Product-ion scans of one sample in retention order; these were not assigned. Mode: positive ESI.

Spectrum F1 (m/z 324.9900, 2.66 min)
[296.0256, 100]
[306.0262, 76]
[252.0360, 61]
[278.8116, 47]
[269.1290, 43]
[297.0050, 39]
[165.0867, 32]
[211.1294, 29]
[312.9978, 28]
[255.1522, 24]
[309.9612, 22]
[301.8252, 20]
[208.0347, 20]

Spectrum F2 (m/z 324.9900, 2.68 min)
[307.1429, 100]
[269.1228, 19]
[308.2143, 19]
[289.1470, 14]
[306.2314, 14]
[265.2032, 14]
[213.0327, 11]
[279.0937, 10]
[211.1446, 10]
[263.0978, 7]
[255.0964, 7]
[290.2795, 6]
[271.2529, 6]
[267.0277, 6]
[315.6914, 6]
[237.1388, 5]
[281.1439, 5]
[297.1108, 5]

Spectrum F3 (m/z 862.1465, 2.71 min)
[845.2800, 100]
[827.1509, 49]
[844.3357, 30]
[847.7321, 8]
[812.4719, 7]
[809.0455, 6]
[854.0698, 5]
[850.6222, 5]
[764.5119, 5]
[840.1424, 5]
[835.2855, 5]
[820.0843, 4]
[623.5753, 4]
[704.5198, 4]
[774.3622, 4]
[414.3441, 4]
[818.2664, 4]
[577.5068, 4]

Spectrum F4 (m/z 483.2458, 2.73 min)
[465.1252, 100]
[415.2036, 78]
[466.1362, 39]
[474.1608, 17]
[439.2029, 16]
[447.1473, 11]
[227.1295, 10]
[453.2737, 8]
[448.2195, 7]
[199.1906, 6]
[441.2171, 6]
[420.7092, 5]
[423.2410, 5]
[461.4204, 5]
[239.2081, 5]
[472.6929, 5]
[171.1317, 5]
[455.1421, 5]

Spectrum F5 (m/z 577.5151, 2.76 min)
[561.0997, 100]
[559.1638, 50]
[560.1101, 37]
[542.9510, 18]
[568.7102, 16]
[265.2928, 12]
[533.1381, 9]
[239.2399, 6]
[569.5089, 6]
[534.1334, 5]
[537.1066, 5]
[536.1005, 4]
[479.3635, 4]
[541.3906, 4]
[565.8765, 4]
[503.2303, 4]
[321.1761, 3]
[535.1430, 3]

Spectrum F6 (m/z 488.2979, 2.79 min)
[415.1328, 100]
[470.1679, 42]
[471.1630, 35]
[401.0294, 13]
[479.1281, 10]
[472.1503, 10]
[445.1107, 9]
[444.2901, 9]
[479.9251, 9]
[466.8862, 7]
[429.2098, 6]
[481.7903, 6]
[443.4985, 6]
[397.2131, 5]
[465.9261, 5]
[402.1321, 5]
[453.2604, 5]
[446.1296, 4]

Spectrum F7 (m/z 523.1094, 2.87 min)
[108.0436, 100]
[412.0401, 16]
[184.0721, 13]
[523.1052, 9]
[504.0893, 9]
[505.0939, 8]
[93.0570, 3]
[487.0856, 3]
[104.1059, 3]

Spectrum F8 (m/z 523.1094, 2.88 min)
[505.1084, 100]
[506.0723, 16]
[504.2886, 11]
[184.0977, 4]
[513.7095, 3]

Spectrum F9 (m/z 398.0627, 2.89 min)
[398.0617, 100]
[119.0850, 11]
[354.0673, 7]
[120.0879, 6]
[343.0700, 2]
[123.0510, 2]
[394.2893, 2]
[256.0384, 2]
[309.8342, 2]
[143.9116, 2]

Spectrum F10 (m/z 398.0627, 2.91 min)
[380.1635, 100]
[389.2492, 27]
[381.2944, 22]
[363.1310, 21]
[379.2039, 14]
[119.0845, 13]
[345.0041, 10]
[324.2108, 9]
[354.2115, 9]
[370.2604, 7]
[392.3453, 6]
[245.0296, 6]
[120.1089, 6]
[326.1126, 6]
[385.0628, 5]
[384.0504, 4]
[256.1108, 4]
[242.1995, 4]

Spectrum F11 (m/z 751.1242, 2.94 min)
[734.1325, 100]
[716.1458, 78]
[733.1082, 60]
[707.4457, 14]
[653.6119, 10]
[734.8172, 8]
[490.3697, 6]
[365.2173, 6]
[566.4175, 6]
[652.8272, 5]
[390.2466, 5]
[708.2089, 5]
[691.4135, 4]
[741.9918, 4]
[723.3110, 4]
[747.3235, 4]
[689.4808, 4]
[705.5501, 4]

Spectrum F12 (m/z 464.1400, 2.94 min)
[404.9365, 100]
[446.0023, 32]
[422.4692, 19]
[404.2598, 17]
[381.9304, 17]
[321.1521, 15]
[135.8969, 15]
[94.1200, 15]
[153.9231, 14]
[228.7906, 14]
[185.1842, 13]

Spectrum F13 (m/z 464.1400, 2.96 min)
[447.0875, 100]
[446.1118, 100]
[455.4190, 26]
[442.2290, 10]
[429.2485, 9]
[448.1400, 8]
[420.1862, 8]
[343.0021, 7]
[428.3792, 7]
[436.1481, 7]
[453.1873, 6]
[411.3997, 6]
[404.1768, 5]
[197.0450, 4]
[402.1775, 4]
[427.4918, 4]
[433.4038, 4]
[285.3289, 4]

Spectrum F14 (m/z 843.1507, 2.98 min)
[412.0419, 100]
[411.0578, 75]
[808.1128, 32]

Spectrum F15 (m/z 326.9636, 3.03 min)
[250.9534, 100]
[309.1899, 25]
[175.0011, 7]
[308.1600, 7]
[133.0721, 5]
[267.1963, 5]
[253.1635, 4]
[177.0595, 4]
[239.1562, 4]
[221.1180, 3]

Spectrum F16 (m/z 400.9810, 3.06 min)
[383.1754, 100]
[400.9809, 59]
[385.9296, 43]
[384.1733, 22]
[300.1365, 20]
[299.1447, 17]
[357.1347, 13]
[341.2195, 11]
[365.2201, 11]
[382.2487, 10]
[201.2463, 9]
[301.1674, 8]
[373.1793, 8]
[283.1077, 7]
[355.2714, 7]
[227.0592, 6]
[326.9818, 5]
[354.3472, 5]

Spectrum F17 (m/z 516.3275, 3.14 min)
[499.3173, 100]
[498.2493, 85]
[481.1176, 29]
[506.9768, 25]
[472.1754, 19]
[460.3293, 15]
[507.8488, 13]
[459.1131, 10]
[474.1319, 10]
[480.0410, 10]
[500.3418, 10]
[373.2234, 9]
[430.9251, 9]
[418.2968, 7]
[457.2575, 7]
[492.1248, 7]
[488.1168, 7]
[455.3242, 7]

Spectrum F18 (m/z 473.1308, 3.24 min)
[413.0732, 100]
[181.8518, 5]
[467.9146, 5]
[390.0680, 5]
[257.1740, 5]
[117.9309, 4]
[136.8859, 4]

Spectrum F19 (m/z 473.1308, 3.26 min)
[413.0969, 100]
[431.0873, 85]
[455.2461, 64]
[456.2302, 19]
[464.0831, 14]
[357.2902, 13]
[417.2858, 10]
[454.3810, 10]
[429.3288, 10]
[444.9765, 7]
[437.0835, 7]
[416.1589, 6]
[388.9702, 5]
[402.0395, 5]
[387.8485, 5]
[420.7428, 5]
[375.3056, 4]
[309.7062, 4]

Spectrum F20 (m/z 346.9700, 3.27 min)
[108.0437, 100]
[329.0493, 31]
[269.9759, 8]
[109.0468, 7]
[239.0794, 6]
[311.0396, 6]
[346.9671, 4]
[254.0425, 4]

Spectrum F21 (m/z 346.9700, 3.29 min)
[329.0923, 100]
[108.0347, 13]
[338.1714, 9]
[328.2330, 8]
[330.9886, 6]
[330.1505, 5]
[239.1314, 4]
[233.2082, 4]
[219.1474, 3]

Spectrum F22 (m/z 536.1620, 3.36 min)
[299.0594, 100]
[281.0490, 69]
[149.0437, 47]
[415.0331, 35]
[344.9734, 25]
[359.0258, 16]
[167.0541, 14]
[221.0825, 11]
[223.0618, 8]
[341.0154, 8]
[520.9139, 7]
[239.0927, 6]
[326.9630, 4]
[225.0414, 4]

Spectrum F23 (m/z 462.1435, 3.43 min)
[445.1073, 100]
[444.1020, 21]
[427.1574, 4]

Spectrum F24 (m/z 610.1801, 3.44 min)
[355.0667, 100]
[285.0074, 35]
[221.0824, 26]
[299.0593, 19]
[239.0928, 14]
[281.0490, 13]
[149.0437, 12]
[400.9812, 10]
[415.0338, 7]
[344.9736, 6]
[418.9918, 6]
[167.0542, 4]
[268.9758, 3]

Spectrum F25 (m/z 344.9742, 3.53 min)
[327.1151, 100]
[328.9358, 24]
[326.2545, 18]
[328.2061, 9]
[309.2323, 3]
[314.9964, 3]

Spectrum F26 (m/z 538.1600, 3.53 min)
[301.0567, 100]
[299.0594, 81]
[149.0437, 69]
[417.0314, 65]
[283.0464, 64]
[281.0490, 51]
[300.0596, 39]
[346.9716, 34]
[521.9138, 29]
[282.0495, 27]
[522.9124, 26]
[167.0542, 22]
[151.0407, 20]
[460.9479, 19]
[361.0237, 16]
[344.9733, 15]
[223.0640, 11]
[221.0835, 10]

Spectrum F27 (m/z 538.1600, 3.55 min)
[521.1100, 100]
[505.0970, 34]
[520.2765, 13]
[282.9800, 9]
[280.9962, 7]
[282.0005, 4]

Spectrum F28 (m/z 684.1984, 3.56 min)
[359.0257, 100]
[341.0147, 49]
[149.0438, 37]
[221.0824, 36]
[225.0412, 36]
[285.0069, 36]
[355.0669, 25]
[299.0597, 20]
[281.0485, 11]
[400.9807, 11]
[239.0940, 10]
[167.0537, 8]
[418.9917, 8]
[91.0568, 8]
[324.9834, 7]
[223.0626, 6]
[429.0817, 5]
[342.9956, 5]

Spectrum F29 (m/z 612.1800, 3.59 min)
[357.0645, 100]
[355.0668, 60]
[356.0674, 34]
[221.0826, 30]
[285.0074, 30]
[287.0038, 25]
[299.0595, 19]
[239.0933, 15]
[149.0434, 15]
[301.0567, 13]
[286.0073, 13]
[223.0783, 12]
[281.0473, 11]
[283.0457, 10]
[417.0305, 9]
[402.9793, 9]
[222.0823, 7]
[420.9889, 7]

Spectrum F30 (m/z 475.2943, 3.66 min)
[419.2005, 100]
[363.1605, 11]
[457.2671, 7]
[416.2194, 6]
[338.7971, 5]
[458.2931, 5]
[390.8852, 4]
[356.8701, 4]

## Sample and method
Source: Homo sapiens
Instrument: LTQ Orbitrap Velos
Preparation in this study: Lipids extracted from infected cells; LC-MS on LTQ Orbitrap Velos in positive ionization mode.
This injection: dose: MOI 5; material: cells; method: lipidomics, positive ionization, LTQ Orbitrap Velos; strain: 2B4; time: 0 h post-infection; treatment: mock infection
Project: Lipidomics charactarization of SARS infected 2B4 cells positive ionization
